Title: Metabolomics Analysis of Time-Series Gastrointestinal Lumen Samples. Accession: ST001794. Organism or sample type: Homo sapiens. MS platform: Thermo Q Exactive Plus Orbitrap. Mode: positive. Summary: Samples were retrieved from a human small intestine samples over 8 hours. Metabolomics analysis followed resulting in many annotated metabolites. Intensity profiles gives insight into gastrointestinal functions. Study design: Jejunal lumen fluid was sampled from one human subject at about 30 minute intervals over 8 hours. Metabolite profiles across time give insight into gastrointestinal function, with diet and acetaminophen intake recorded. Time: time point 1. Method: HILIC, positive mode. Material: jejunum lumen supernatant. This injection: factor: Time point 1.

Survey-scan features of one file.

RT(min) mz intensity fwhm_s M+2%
1.51 137.0712 1.2e6 2 -
1.51 316.1397 5.8e5 2 -
1.51 207.1134 5.1e5 1 -
1.51 288.1084 4.1e5 2 -
1.51 190.0866 3.5e5 2 -
1.51 189.0548 2.7e5 2 -
1.51 430.1718 1.8e5 2 -
1.51 194.0818 1.6e5 3 -
1.51 225.1235 1.4e5 5 -
1.51 165.1131 1.4e5 2 -
1.52 442.1716 1.2e6 3 -
1.52 414.1402 1.1e6 3 -
1.52 138.0916 5.8e5 5 -
1.52 304.1034 4.7e5 2 -
1.52 298.1292 4.6e5 2 -
1.52 150.0553 3.0e5 2 -
1.52 109.1014 2.8e5 1 -
1.52 212.0924 2.6e5 2 -
1.52 176.0710 2.5e5 2 -
1.52 139.0869 1.7e5 2 -
1.52 235.0605 1.5e5 2 -
1.53 211.1446 2.1e6 2 -
1.53 74.0965 2.0e6 5 -
1.53 169.1226 2.0e6 2 -
1.53 107.0857 1.6e6 2 -
1.53 251.1372 1.4e6 2 -
1.53 151.1120 1.1e6 2 -
1.53 142.1230 3.9e5 2 -
1.53 126.0916 3.6e5 2 -
1.53 91.0544 3.6e5 2 -
1.53 194.1179 2.7e5 3 -
1.53 164.0710 2.1e5 2 -
1.53 93.0700 2.0e5 2 -
1.53 81.0701 1.8e5 2 -
1.53 419.0957 1.7e5 3 -
1.53 168.1387 1.6e5 2 -
1.54 233.1864 1.7e6 2 -
1.54 102.1279 1.5e6 9 -
1.54 144.1022 1.3e6 2 -
1.54 188.1285 1.3e6 2 -
